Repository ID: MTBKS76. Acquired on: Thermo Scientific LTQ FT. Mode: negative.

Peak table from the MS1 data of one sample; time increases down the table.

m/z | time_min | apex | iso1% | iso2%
1146.624 | 0.64 | 7.4e2 | - | -
162.954 | 1.08 | 3.0e3 | - | -
224.763 | 1.60 | 7.7e2 | - | -
180.973 | 1.69 | 1.2e3 | - | -
235.926 | 1.69 | 8.4e2 | - | -
180.973 | 4.15 | 1.2e3 | - | -
276.921 | 4.15 | 1.1e3 | - | -
464.901 | 4.65 | 1.9e3 | - | -
322.942 | 4.68 | 6.2e3 | - | -
655.898 | 4.71 | 9.6e3 | - | -
797.877 | 4.71 | 7.2e3 | - | -
792.865 | 4.71 | 6.2e3 | - | -
376.912 | 4.71 | 6.2e3 | - | -
456.926 | 4.71 | 5.3e3 | - | -
571.908 | 4.71 | 4.6e3 | - | -
656.894 | 4.73 | 9.9e3 | - | -
678.882 | 4.73 | 9.9e3 | - | -
690.047 | 4.73 | 7.7e3 | 53 | 40
770.876 | 4.73 | 7.3e3 | - | -
798.873 | 4.73 | 7.1e3 | - | -
768.880 | 4.73 | 6.0e3 | - | -
906.847 | 4.73 | 5.0e3 | - | -
912.857 | 4.73 | 4.6e3 | - | -
658.892 | 4.73 | 4.5e3 | - | -
820.870 | 4.73 | 4.4e3 | - | -
649.892 | 4.73 | 4.3e3 | - | -
575.875 | 4.73 | 3.0e3 | - | -
814.872 | 4.75 | 9.6e3 | - | -
844.365 | 4.75 | 9.0e3 | - | -
754.830 | 4.75 | 8.8e3 | 72 | -
1016.840 | 4.75 | 7.7e3 | - | -
833.845 | 4.75 | 6.8e3 | - | -
900.859 | 4.75 | 6.7e3 | 152 | -
793.864 | 4.75 | 6.6e3 | - | -
761.875 | 4.75 | 6.6e3 | - | -
592.906 | 4.75 | 5.9e3 | - | -
769.879 | 4.75 | 5.8e3 | - | -
764.869 | 4.75 | 5.6e3 | - | -
1071.830 | 4.75 | 5.2e3 | - | -
573.876 | 4.75 | 4.6e3 | - | -
615.403 | 4.77 | 1.0e4 | - | -
617.402 | 4.77 | 9.2e3 | - | -
558.412 | 4.77 | 8.9e3 | - | -
790.869 | 4.77 | 8.3e3 | - | -
729.385 | 4.77 | 7.9e3 | - | -
760.875 | 4.77 | 7.6e3 | - | -
646.892 | 4.77 | 7.2e3 | - | -
671.893 | 4.77 | 6.8e3 | 130 | -
931.853 | 4.77 | 6.4e3 | - | -
930.853 | 4.77 | 6.3e3 | - | -
903.357 | 4.77 | 6.2e3 | 125 | -
772.874 | 4.77 | 6.2e3 | 91 | -
490.892 | 4.77 | 6.1e3 | - | -
504.899 | 4.77 | 5.3e3 | - | -
821.868 | 4.77 | 5.1e3 | - | -
959.345 | 4.79 | 9.3e3 | - | -
566.899 | 4.79 | 7.6e3 | 80 | -
763.873 | 4.79 | 6.6e3 | - | -
264.928 | 4.79 | 6.2e3 | - | -
574.872 | 4.79 | 5.1e3 | - | -
933.854 | 4.79 | 4.4e3 | - | -
426.921 | 4.79 | 4.3e3 | - | -
771.873 | 4.79 | 3.9e3 | - | -
789.873 | 4.82 | 1.0e4 | - | -
262.930 | 4.82 | 9.9e3 | - | -
244.964 | 4.82 | 8.0e3 | - | -
689.872 | 4.82 | 7.7e3 | - | -
1023.329 | 4.82 | 7.5e3 | 89 | -
791.870 | 4.82 | 6.9e3 | - | -
956.849 | 4.82 | 6.7e3 | - | -
565.901 | 4.82 | 6.1e3 | - | -
958.347 | 4.82 | 5.9e3 | - | -
736.873 | 4.82 | 5.6e3 | 144 | -
806.847 | 4.82 | 5.6e3 | - | -
476.920 | 4.82 | 4.9e3 | - | -
962.846 | 4.82 | 4.5e3 | - | -
506.896 | 4.82 | 3.7e3 | - | -
688.871 | 4.84 | 1.0e4 | 52 | -
716.865 | 4.84 | 9.5e3 | - | -
718.863 | 4.84 | 9.5e3 | 67 | -
802.854 | 4.84 | 9.1e3 | 59 | -
908.847 | 4.84 | 8.9e3 | 104 | -
746.361 | 4.84 | 8.5e3 | - | -
804.848 | 4.84 | 8.1e3 | - | -
851.855 | 4.84 | 7.9e3 | 148 | -
966.337 | 4.84 | 7.7e3 | 110 | -
578.880 | 4.84 | 7.6e3 | - | -
717.867 | 4.84 | 7.2e3 | - | -
1024.828 | 4.84 | 7.2e3 | - | -
622.891 | 4.84 | 7.2e3 | 108 | -
418.896 | 4.84 | 6.7e3 | - | -
449.923 | 4.84 | 6.6e3 | - | -
830.845 | 4.84 | 6.5e3 | - | -
276.955 | 4.84 | 6.4e3 | - | -
834.843 | 4.84 | 6.3e3 | - | -
488.903 | 4.84 | 5.6e3 | - | -
850.856 | 4.84 | 5.4e3 | - | -
505.899 | 4.84 | 3.9e3 | - | -
874.817 | 4.86 | 8.4e3 | 72 | 93
618.863 | 4.86 | 8.3e3 | - | -
